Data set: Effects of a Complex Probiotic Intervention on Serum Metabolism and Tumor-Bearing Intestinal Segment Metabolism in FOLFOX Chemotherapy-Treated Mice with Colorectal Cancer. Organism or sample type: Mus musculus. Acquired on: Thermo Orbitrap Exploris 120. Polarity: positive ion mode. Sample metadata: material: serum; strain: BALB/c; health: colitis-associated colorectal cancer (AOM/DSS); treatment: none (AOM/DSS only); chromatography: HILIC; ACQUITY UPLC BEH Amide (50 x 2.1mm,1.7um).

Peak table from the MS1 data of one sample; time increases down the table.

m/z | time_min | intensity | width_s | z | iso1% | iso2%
1085.655 | 1.87 | 1.5e6 | 3 | 1 | 56 | -
1045.627 | 1.87 | 1.4e6 | 5 | - | - | -
1119.730 | 1.87 | 1.3e6 | 3 | - | - | -
1101.628 | 1.87 | 1.0e6 | 3 | - | - | -
594.309 | 1.87 | 9.9e5 | 3 | - | - | -
479.332 | 1.87 | 8.4e5 | 3 | - | - | -
124.086 | 1.87 | 8.3e5 | 4 | - | - | -
1071.649 | 1.87 | 8.3e5 | 3 | - | - | -
1040.749 | 1.87 | 5.4e5 | 3 | - | - | -
200.996 | 1.87 | 4.8e5 | 5 | - | - | -
480.308 | 1.88 | 2.8e6 | 4 | - | - | -
1105.719 | 1.88 | 2.7e6 | 3 | 1 | 66 | -
771.428 | 1.88 | 2.2e6 | 3 | 1 | 56 | -
1117.719 | 1.88 | 2.1e6 | 3 | - | - | -
1025.654 | 1.88 | 1.5e6 | 3 | 1 | 54 | -
120.853 | 1.88 | 1.4e6 | 5 | - | - | -
115.631 | 1.88 | 1.2e6 | 5 | - | - | -
120.964 | 1.88 | 1.0e6 | 4 | - | - | -
626.395 | 1.88 | 6.5e5 | 3 | - | - | -
274.183 | 1.89 | 2.3e6 | 3 | - | - | -
121.301 | 1.89 | 1.7e6 | 3 | - | - | -
316.248 | 1.89 | 1.5e6 | 3 | - | - | -
123.520 | 1.89 | 1.5e6 | 3 | - | - | -
382.259 | 1.89 | 1.2e6 | 3 | - | - | -
1003.670 | 1.89 | 9.2e5 | 3 | - | - | -
123.631 | 1.89 | 8.9e5 | 3 | - | - | -
79.952 | 1.89 | 4.1e5 | 3 | - | - | -
116.415 | 1.91 | 2.8e6 | 3 | - | - | -
506.363 | 1.91 | 2.6e6 | 4 | - | - | -
705.553 | 1.91 | 2.4e6 | 3 | - | - | -
590.383 | 1.91 | 2.3e6 | 3 | 1 | 41 | -
118.746 | 1.91 | 2.3e6 | 3 | - | - | -
717.552 | 1.91 | 2.1e6 | 5 | 1 | 54 | -
930.602 | 1.91 | 2.0e6 | 3 | - | - | -
116.527 | 1.91 | 1.6e6 | 3 | - | - | -
136.086 | 1.91 | 9.2e5 | 3 | - | - | -
136.084 | 1.91 | 5.2e5 | 3 | - | - | -
909.546 | 1.92 | 2.8e6 | 3 | - | - | -
1059.734 | 1.92 | 1.9e6 | 3 | - | - | -
885.547 | 1.92 | 1.4e6 | 3 | - | - | -
131.094 | 1.92 | 1.4e6 | 4 | - | - | -
118.410 | 1.92 | 1.3e6 | 3 | - | - | -
133.553 | 1.92 | 8.2e5 | 3 | - | - | -
118.522 | 1.92 | 7.8e5 | 3 | - | - | -
1053.687 | 1.93 | 2.7e6 | 5 | 1 | 51 | -
116.192 | 1.93 | 2.5e6 | 3 | - | - | -
100.622 | 1.93 | 2.2e6 | 3 | - | - | -
314.232 | 1.93 | 1.4e6 | 3 | - | - | -
468.310 | 1.93 | 1.0e6 | 3 | - | - | -
130.590 | 1.93 | 8.8e5 | 3 | - | - | -
115.519 | 1.94 | 2.8e6 | 4 | - | - | -
454.291 | 1.94 | 2.5e6 | 3 | - | - | -
130.587 | 1.94 | 7.2e5 | 3 | - | - | -
115.744 | 1.95 | 2.9e6 | 3 | - | - | -
115.631 | 1.95 | 2.4e6 | 3 | - | - | -
130.086 | 1.95 | 1.7e6 | 4 | - | - | -
113.077 | 1.96 | 2.7e6 | 5 | - | - | -
1027.666 | 1.96 | 1.6e6 | 4 | - | - | -
124.086 | 1.97 | 2.2e6 | 5 | - | - | -
1046.628 | 1.97 | 1.9e6 | 3 | - | - | -
127.031 | 1.97 | 1.8e6 | 3 | - | - | -
861.547 | 1.97 | 1.5e6 | 5 | - | - | -
110.409 | 1.98 | 2.9e6 | 3 | - | - | -
601.516 | 1.98 | 2.7e6 | 3 | - | - | -
104.107 | 1.98 | 2.1e6 | 7 | - | - | -
1029.627 | 1.98 | 1.9e6 | 3 | 1 | 62 | -
442.351 | 1.98 | 1.7e6 | 4 | - | - | -
594.307 | 1.98 | 1.5e6 | 3 | - | - | -
124.210 | 1.98 | 1.1e6 | 3 | - | - | -
515.313 | 1.99 | 1.7e6 | 3 | 2 | 76 | -
837.543 | 1.99 | 1.6e6 | 2 | 1 | 56 | -
506.324 | 1.99 | 1.5e6 | 3 | - | - | -
866.577 | 1.99 | 1.3e6 | 3 | - | - | -
1003.159 | 1.99 | 7.5e5 | 3 | - | - | -
110.074 | 1.99 | 5.2e5 | 2 | - | - | -
554.391 | 2.00 | 2.3e6 | 5 | - | - | -
987.640 | 2.00 | 9.8e5 | 3 | - | - | -
370.259 | 2.00 | 7.4e5 | 3 | - | - | -
516.305 | 2.02 | 1.9e6 | 3 | - | - | -
532.280 | 2.02 | 1.8e6 | 3 | - | - | -
995.607 | 2.02 | 1.5e6 | 2 | 1 | 47 | -
440.336 | 2.02 | 1.5e6 | 3 | - | - | -
888.567 | 2.02 | 9.0e5 | 2 | - | - | -
516.249 | 2.03 | 2.7e6 | 2 | 1 | 28 | -
138.055 | 2.03 | 2.5e6 | 3 | - | - | -
492.308 | 2.03 | 2.3e6 | 3 | 1 | 31 | -
582.319 | 2.03 | 2.0e6 | 3 | 1 | 37 | -
574.316 | 2.03 | 1.1e6 | 3 | 1 | 41 | -
704.577 | 2.03 | 9.7e5 | 3 | - | - | -
812.543 | 2.03 | 9.2e5 | 4 | - | - | -
971.606 | 2.03 | 9.0e5 | 3 | - | - | -
760.582 | 2.03 | 8.9e5 | 7 | 1 | 61 | -
814.687 | 2.03 | 6.0e5 | 5 | 1 | 42 | -
377.146 | 2.03 | 5.8e5 | 3 | - | - | -
566.322 | 2.03 | 5.1e5 | 5 | - | - | -
570.350 | 2.03 | 4.4e5 | 3 | - | - | -
909.544 | 2.03 | 4.3e5 | 5 | - | - | -
300.216 | 2.03 | 4.0e5 | 3 | - | - | -
86.060 | 2.03 | 3.8e5 | 4 | - | - | -
226.159 | 2.03 | 3.5e5 | 76 | - | - | -
550.384 | 2.03 | 3.3e5 | 3 | - | - | -
672.408 | 2.03 | 2.6e5 | 5 | - | - | -
610.183 | 2.03 | 1.9e5 | 9 | - | - | -
758.569 | 2.04 | 2.2e6 | 6 | 1 | 49 | -
584.371 | 2.04 | 2.0e6 | 3 | 1 | 36 | -
540.366 | 2.04 | 2.0e6 | 3 | - | - | -
492.249 | 2.04 | 1.9e6 | 3 | - | - | -
490.290 | 2.04 | 1.8e6 | 3 | 1 | 25 | -
506.264 | 2.04 | 1.3e6 | 3 | - | - | -
786.600 | 2.04 | 1.2e6 | 7 | 1 | 51 | 20
466.328 | 2.04 | 1.1e6 | 3 | 1 | 21 | -
782.569 | 2.04 | 1.1e6 | 5 | 1 | 55 | -
436.281 | 2.04 | 7.7e5 | 3 | - | - | -
810.599 | 2.04 | 7.1e5 | 5 | 1 | 43 | -
784.582 | 2.04 | 6.8e5 | 5 | 1 | 35 | -
806.569 | 2.04 | 6.7e5 | 5 | 1 | 46 | -
170.117 | 2.04 | 6.3e5 | 3 | - | - | -
562.350 | 2.04 | 5.8e5 | 3 | - | - | -
122.071 | 2.04 | 5.4e5 | 27 | - | - | -
313.273 | 2.04 | 5.2e5 | 3 | - | - | -
582.293 | 2.04 | 3.5e5 | 2 | - | - | -
219.076 | 2.04 | 3.0e5 | 9 | - | - | -
188.128 | 2.04 | 2.9e5 | 3 | - | - | -
694.924 | 2.04 | 2.1e5 | 7 | - | - | -
834.524 | 2.04 | 1.9e5 | 3 | - | - | -
561.314 | 2.04 | 1.7e5 | 3 | - | - | -
658.510 | 2.04 | 1.7e5 | 7 | - | - | -
174.102 | 2.05 | 2.5e6 | 3 | - | - | -
248.168 | 2.05 | 1.2e6 | 3 | - | - | -
452.277 | 2.05 | 1.0e6 | 3 | - | - | -
85.076 | 2.05 | 8.5e5 | 16 | - | - | -
538.386 | 2.05 | 6.8e5 | 5 | 1 | 40 | -
514.230 | 2.05 | 6.3e5 | 3 | - | - | -
100.039 | 2.05 | 5.3e5 | 17 | - | - | -
498.256 | 2.05 | 5.1e5 | 3 | - | - | -
171.149 | 2.05 | 5.0e5 | 35 | - | - | -
231.141 | 2.05 | 4.2e5 | 3 | - | - | -
279.159 | 2.05 | 3.8e5 | 76 | - | - | -
159.076 | 2.05 | 3.7e5 | 8 | - | - | -
490.326 | 2.05 | 3.1e5 | 3 | - | - | -
563.330 | 2.05 | 2.4e5 | 3 | - | - | -
788.545 | 2.05 | 2.3e5 | 3 | - | - | -
130.159 | 2.05 | 2.3e5 | 29 | - | - | -
112.050 | 2.05 | 2.0e5 | 5 | - | - | -
310.201 | 2.05 | 1.7e5 | 3 | - | - | -
590.320 | 2.05 | 1.7e5 | 3 | - | - | -
228.196 | 2.05 | 1.6e5 | 21 | - | - | -
102.055 | 2.05 | 1.6e5 | 27 | - | - | -
158.060 | 2.05 | 1.4e5 | 7 | - | - | -
279.093 | 2.05 | 1.3e5 | 33 | - | - | -
130.050 | 2.05 | 1.3e5 | 5 | - | - | -
526.351 | 2.05 | 1.2e5 | 3 | - | - | -
358.259 | 2.06 | 2.8e6 | 3 | 1 | 21 | -
412.305 | 2.06 | 2.1e6 | 3 | 1 | 22 | -
583.255 | 2.06 | 8.0e5 | 6 | - | - | -
479.229 | 2.06 | 7.6e5 | 5 | 1 | 28 | -
588.366 | 2.06 | 4.8e5 | 3 | 1 | 30 | -
275.142 | 2.06 | 4.3e5 | 2 | - | - | -
925.519 | 2.06 | 3.9e5 | 5 | - | - | -
211.039 | 2.06 | 3.6e5 | 6 | - | - | -
203.081 | 2.06 | 3.3e5 | 10 | - | - | -
140.118 | 2.06 | 2.4e5 | 33 | - | - | -
72.081 | 2.06 | 2.0e5 | 35 | - | - | -
128.071 | 2.06 | 2.0e5 | 34 | - | - | -
440.278 | 2.06 | 1.9e5 | 3 | - | - | -
188.023 | 2.06 | 1.9e5 | 4 | - | - | -
170.012 | 2.06 | 1.6e5 | 5 | - | - | -
149.071 | 2.06 | 1.6e5 | 32 | - | - | -
298.201 | 2.06 | 1.5e5 | 3 | - | - | -
137.107 | 2.06 | 1.4e5 | 31 | - | - | -
920.585 | 2.06 | 1.4e5 | 3 | - | - | -
205.086 | 2.06 | 1.2e5 | 33 | - | - | -
947.501 | 2.06 | 1.2e5 | 4 | - | - | -
452.313 | 2.07 | 5.3e5 | 3 | - | - | -
462.334 | 2.07 | 4.6e5 | 3 | - | - | -
606.318 | 2.07 | 4.1e5 | 3 | - | - | -
658.287 | 2.07 | 3.6e5 | 5 | - | - | -
622.290 | 2.07 | 3.4e5 | 3 | - | - | -
381.253 | 2.07 | 3.0e5 | 3 | - | - | -
171.092 | 2.07 | 2.6e5 | 16 | - | - | -
694.422 | 2.07 | 2.5e5 | 7 | 1 | 29 | -
101.071 | 2.07 | 2.2e5 | 33 | - | - | -
366.337 | 2.07 | 1.5e5 | 5 | - | - | -
179.118 | 2.07 | 1.0e5 | 32 | - | - | -
186.066 | 2.07 | 9.9e4 | 22 | - | - | -
226.180 | 2.07 | 8.6e4 | 14 | - | - | -
315.134 | 2.07 | 7.8e4 | 3 | - | - | -
240.102 | 2.08 | 2.4e6 | 4 | 1 | 17 | -
440.313 | 2.08 | 1.5e6 | 3 | 1 | 23 | -
169.076 | 2.08 | 7.9e5 | 16 | - | - | -
114.066 | 2.08 | 6.4e5 | 34 | - | - | -
86.096 | 2.08 | 5.6e5 | 9 | - | - | -
274.274 | 2.08 | 4.5e5 | 34 | 1 | 22 | -
248.132 | 2.08 | 2.8e5 | 6 | - | - | -
196.080 | 2.08 | 1.9e5 | 3 | - | - | -
352.150 | 2.08 | 1.8e5 | 5 | - | - | -
410.290 | 2.08 | 1.8e5 | 5 | - | - | -
184.003 | 2.08 | 1.4e5 | 11 | - | - | -
308.139 | 2.08 | 1.2e5 | 3 | - | - | -
146.081 | 2.08 | 8.6e4 | 6 | - | - | -
174.128 | 2.08 | 7.7e4 | 48 | - | - | -
402.098 | 2.08 | 7.0e4 | 7 | - | - | -
230.121 | 2.08 | 6.9e4 | 4 | - | - | -
388.306 | 2.09 | 2.7e6 | 3 | 1 | 21 | -
118.032 | 2.09 | 1.1e6 | 17 | - | - | -
332.218 | 2.09 | 7.6e5 | 3 | 1 | 17 | -
297.144 | 2.09 | 6.4e5 | 3 | - | - | -
534.319 | 2.09 | 6.2e5 | 3 | - | - | -
552.402 | 2.09 | 4.0e5 | 3 | 1 | 31 | -
84.044 | 2.09 | 2.6e5 | 32 | - | - | -
116.071 | 2.09 | 2.4e5 | 34 | - | - | -
356.243 | 2.09 | 2.0e5 | 3 | - | - | -
99.055 | 2.09 | 2.0e5 | 33 | - | - | -
370.174 | 2.09 | 1.8e5 | 3 | - | - | -
189.113 | 2.09 | 1.6e5 | 5 | - | - | -
145.076 | 2.09 | 1.6e5 | 27 | - | - | -
354.200 | 2.09 | 1.3e5 | 3 | - | - | -
115.050 | 2.09 | 9.3e4 | 20 | - | - | -
133.079 | 2.09 | 7.1e4 | 32 | - | - | -
141.066 | 2.09 | 6.5e4 | 29 | - | - | -
249.087 | 2.09 | 6.3e4 | 8 | - | - | -
582.317 | 2.10 | 8.5e5 | 3 | - | - | -
319.126 | 2.10 | 7.4e5 | 3 | - | - | -
286.201 | 2.10 | 6.8e5 | 5 | 1 | 15 | -
598.290 | 2.10 | 5.2e5 | 3 | 1 | 38 | -
130.065 | 2.10 | 3.0e5 | 18 | - | - | -
716.436 | 2.10 | 2.3e5 | 10 | - | - | -
162.066 | 2.10 | 2.3e5 | 16 | - | - | -
177.066 | 2.10 | 2.1e5 | 28 | - | - | -
230.248 | 2.10 | 1.8e5 | 17 | - | - | -
738.950 | 2.10 | 1.3e5 | 9 | - | - | -
195.123 | 2.10 | 8.0e4 | 31 | - | - | -
137.071 | 2.10 | 7.1e4 | 29 | - | - | -
124.039 | 2.10 | 6.8e4 | 17 | - | - | -
172.153 | 2.10 | 6.0e4 | 29 | - | - | -
562.349 | 2.12 | 1.8e6 | 3 | 1 | 30 | 7
279.134 | 2.12 | 1.1e6 | 3 | - | - | -
524.277 | 2.12 | 7.2e5 | 3 | 1 | 30 | -
335.100 | 2.12 | 4.2e5 | 3 | - | - | -
439.364 | 2.12 | 3.8e5 | 3 | - | - | -
135.092 | 2.12 | 1.8e5 | 12 | - | - | -
206.118 | 2.12 | 1.5e5 | 4 | - | - | -
276.090 | 2.12 | 1.3e5 | 6 | - | - | -
180.066 | 2.12 | 1.2e5 | 6 | - | - | -
121.065 | 2.12 | 1.0e5 | 5 | - | - | -
168.065 | 2.12 | 9.4e4 | 25 | - | - | -
183.076 | 2.12 | 7.2e4 | 14 | - | - | -
116.107 | 2.12 | 5.7e4 | 31 | - | - | -
512.371 | 2.13 | 1.1e6 | 3 | 1 | 27 | -
258.108 | 2.13 | 5.8e5 | 3 | - | - | -
126.066 | 2.13 | 3.9e5 | 4 | - | - | -
536.371 | 2.13 | 2.6e5 | 3 | - | - | -
273.181 | 2.13 | 2.5e5 | 3 | - | - | -
296.064 | 2.13 | 1.9e5 | 3 | - | - | -
280.090 | 2.13 | 1.4e5 | 3 | - | - | -
374.290 | 2.13 | 6.6e4 | 5 | - | - | -
280.162 | 2.13 | 6.5e4 | 17 | - | - | -
578.322 | 2.14 | 5.5e5 | 3 | - | - | -
382.259 | 2.14 | 2.9e5 | 3 | - | - | -
550.313 | 2.14 | 2.4e5 | 3 | - | - | -
186.112 | 2.14 | 2.4e5 | 6 | - | - | -
510.320 | 2.14 | 2.2e5 | 3 | - | - | -
738.448 | 2.14 | 1.8e5 | 9 | - | - | -
716.937 | 2.14 | 1.6e5 | 9 | - | - | -
140.082 | 2.14 | 1.0e5 | 30 | - | - | -
299.118 | 2.14 | 9.4e4 | 4 | - | - | -
132.077 | 2.14 | 9.4e4 | 20 | - | - | -
111.066 | 2.14 | 5.9e4 | 29 | - | - | -
283.175 | 2.14 | 5.6e4 | 41 | - | - | -
222.087 | 2.14 | 5.6e4 | 11 | - | - | -
500.277 | 2.15 | 1.0e6 | 3 | 1 | 28 | -
413.349 | 2.15 | 4.7e5 | 3 | - | - | -
158.129 | 2.15 | 2.2e5 | 34 | - | - | -
344.243 | 2.15 | 1.5e5 | 3 | - | - | -
536.335 | 2.16 | 1.6e6 | 4 | 1 | 29 | -
160.133 | 2.16 | 1.5e6 | 4 | 1 | 8 | -
273.048 | 2.16 | 3.2e5 | 4 | - | - | -
526.350 | 2.16 | 3.2e5 | 3 | - | - | -
274.201 | 2.16 | 3.1e5 | 4 | - | - | -
508.340 | 2.16 | 2.8e5 | 3 | - | - | -
600.330 | 2.16 | 1.7e5 | 5 | 1 | 33 | -
257.074 | 2.16 | 1.6e5 | 4 | - | - | -
216.113 | 2.16 | 1.6e5 | 4 | - | - | -
199.087 | 2.16 | 1.4e5 | 3 | - | - | -
296.684 | 2.16 | 6.9e4 | 4 | - | - | -
358.259 | 2.17 | 1.8e6 | 3 | 1 | 21 | -
333.171 | 2.17 | 5.9e5 | 3 | 1 | 18 | -
316.144 | 2.17 | 5.0e5 | 4 | 1 | 18 | -
760.462 | 2.17 | 1.3e5 | 11 | 2 | 76 | -
203.022 | 2.17 | 1.1e5 | 6 | - | - | -
284.186 | 2.17 | 1.1e5 | 4 | - | - | -
237.133 | 2.17 | 6.1e4 | 3 | - | - | -
534.318 | 2.19 | 8.4e5 | 4 | 1 | 27 | -
426.322 | 2.19 | 8.3e5 | 4 | 1 | 28 | -
150.064 | 2.19 | 5.7e5 | 28 | - | - | -
538.350 | 2.19 | 3.9e5 | 6 | 1 | 31 | -
550.291 | 2.19 | 2.8e5 | 4 | - | - | -
373.274 | 2.19 | 1.9e5 | 3 | - | - | -
355.263 | 2.19 | 1.8e5 | 3 | - | - | -
372.275 | 2.19 | 1.2e5 | 5 | - | - | -
259.115 | 2.19 | 1.1e5 | 4 | - | - | -
224.074 | 2.19 | 1.1e5 | 4 | - | - | -
782.475 | 2.19 | 1.0e5 | 9 | 2 | 77 | -
588.293 | 2.19 | 6.4e4 | 10 | - | - | -
265.117 | 2.19 | 5.5e4 | 11 | - | - | -
498.319 | 2.20 | 8.3e5 | 3 | - | - | -
99.092 | 2.20 | 2.5e5 | 12 | - | - | -
166.038 | 2.20 | 1.8e5 | 28 | - | - | -
342.227 | 2.20 | 8.0e4 | 3 | - | - | -
642.154 | 2.20 | 5.3e4 | 7 | - | - | -
108.056 | 2.21 | 1.8e6 | 13 | - | - | -
576.330 | 2.21 | 4.6e5 | 4 | 1 | 30 | -
376.143 | 2.21 | 3.3e5 | 5 | 1 | 22 | -
237.149 | 2.21 | 1.6e5 | 3 | - | - | -
434.239 | 2.21 | 1.4e5 | 3 | - | - | -
804.488 | 2.21 | 7.3e4 | 10 | - | - | -
398.124 | 2.21 | 6.8e4 | 4 | - | - | -
414.098 | 2.21 | 6.7e4 | 3 | - | - | -
113.107 | 2.21 | 5.8e4 | 22 | - | - | -
146.027 | 2.22 | 1.3e6 | 4 | 1 | 5 | -
185.071 | 2.22 | 5.3e5 | 5 | 1 | 12 | -
202.098 | 2.22 | 5.1e5 | 5 | 1 | 11 | -
180.102 | 2.22 | 3.3e5 | 4 | - | - | -
143.082 | 2.22 | 3.1e5 | 33 | - | - | -
139.048 | 2.22 | 1.7e5 | 21 | - | - | -
356.243 | 2.22 | 1.2e5 | 4 | - | - | -
134.118 | 2.22 | 1.1e5 | 6 | - | - | -
340.137 | 2.22 | 9.8e4 | 3 | - | - | -
139.915 | 2.22 | 9.3e4 | 29 | - | - | -
101.107 | 2.22 | 6.7e4 | 14 | - | - | -
198.113 | 2.22 | 6.3e4 | 5 | - | - | -
205.097 | 2.23 | 5.8e5 | 3 | - | - | -
255.080 | 2.23 | 1.7e5 | 3 | - | - | -
155.118 | 2.23 | 1.7e5 | 32 | - | - | -
578.346 | 2.23 | 1.3e5 | 4 | - | - | -
174.079 | 2.23 | 9.5e4 | 20 | - | - | -
85.028 | 2.23 | 8.8e4 | 11 | - | - | -
150.055 | 2.23 | 7.9e4 | 30 | - | - | -
510.320 | 2.23 | 6.6e4 | 3 | - | - | -
121.032 | 2.23 | 6.1e4 | 13 | - | - | -
88.112 | 2.23 | 6.1e4 | 22 | - | - | -
74.096 | 2.25 | 2.8e6 | 22 | - | - | -
108.056 | 2.25 | 2.0e6 | 20 | 1 | 6 | -
330.228 | 2.25 | 6.1e5 | 3 | 1 | 19 | -
131.082 | 2.25 | 5.7e5 | 32 | 1 | 6 | -
102.066 | 2.25 | 2.5e5 | 16 | - | - | -
557.012 | 2.25 | 1.3e5 | 5 | 3 | 79 | -
272.186 | 2.25 | 1.2e5 | 5 | - | - | -
204.077 | 2.25 | 1.0e5 | 29 | - | - | -
542.338 | 2.25 | 9.6e4 | 4 | 3 | 83 | -
195.113 | 2.25 | 9.5e4 | 5 | - | - | -
527.661 | 2.25 | 8.3e4 | 6 | 3 | 80 | -
804.990 | 2.25 | 5.9e4 | 8 | 2 | 55 | -
125.071 | 2.26 | 1.3e6 | 32 | - | - | -
130.098 | 2.26 | 1.0e6 | 13 | 1 | 6 | -
509.160 | 2.26 | 8.7e5 | 3 | - | - | -
128.082 | 2.26 | 8.4e5 | 27 | 1 | 6 | -
220.137 | 2.26 | 6.0e5 | 3 | - | - | -
97.040 | 2.26 | 3.3e5 | 24 | - | - | -
552.330 | 2.26 | 2.7e5 | 3 | - | - | -
87.055 | 2.26 | 2.3e5 | 33 | - | - | -
172.097 | 2.26 | 1.7e5 | 4 | - | - | -
357.152 | 2.26 | 1.5e5 | 4 | - | - | -
114.128 | 2.26 | 1.5e5 | 4 | - | - | -
367.026 | 2.26 | 1.0e5 | 4 | - | - | -
571.687 | 2.26 | 9.3e4 | 7 | 3 | 96 | -
361.118 | 2.26 | 9.1e4 | 4 | - | - | -
174.149 | 2.26 | 7.3e4 | 3 | - | - | -
351.053 | 2.26 | 6.6e4 | 4 | - | - | -
324.033 | 2.26 | 6.6e4 | 3 | - | - | -
194.037 | 2.27 | 1.5e6 | 3 | 1 | 9 | 30
211.063 | 2.27 | 5.5e5 | 3 | - | - | -
144.066 | 2.27 | 5.5e5 | 6 | - | - | -
400.269 | 2.27 | 4.8e5 | 4 | 1 | 20 | -
474.225 | 2.27 | 4.0e5 | 4 | - | - | -
267.059 | 2.27 | 3.1e5 | 4 | - | - | -
152.071 | 2.27 | 2.7e5 | 21 | - | - | -
169.061 | 2.27 | 1.8e5 | 33 | - | - | -
213.060 | 2.27 | 1.7e5 | 3 | - | - | -
206.118 | 2.27 | 1.4e5 | 4 | - | - | -
283.033 | 2.27 | 1.1e5 | 3 | - | - | -
305.014 | 2.27 | 7.9e4 | 3 | - | - | -
245.077 | 2.27 | 7.4e4 | 3 | - | - | -
343.045 | 2.27 | 7.1e4 | 4 | - | - | -
289.041 | 2.27 | 6.6e4 | 3 | - | - | -
606.304 | 2.27 | 6.3e4 | 4 | - | - | -
826.501 | 2.27 | 5.6e4 | 9 | 2 | 75 | -
576.265 | 2.27 | 5.4e4 | 5 | - | - | -
402.285 | 2.28 | 8.9e5 | 3 | 1 | 21 | -
365.161 | 2.28 | 1.2e5 | 3 | - | - | -
158.118 | 2.28 | 1.0e5 | 8 | - | - | -
150.077 | 2.28 | 9.5e4 | 4 | - | - | -
586.363 | 2.28 | 6.2e4 | 8 | - | - | -
346.019 | 2.28 | 5.4e4 | 3 | - | - | -
175.063 | 2.29 | 5.7e5 | 3 | - | - | -
328.212 | 2.29 | 8.8e4 | 4 | - | - | -
348.156 | 2.29 | 7.8e4 | 4 | - | - | -
236.165 | 2.31 | 3.3e5 | 5 | - | - | -
294.170 | 2.31 | 1.4e5 | 2 | - | - | -
126.055 | 2.31 | 1.3e5 | 33 | - | - | -
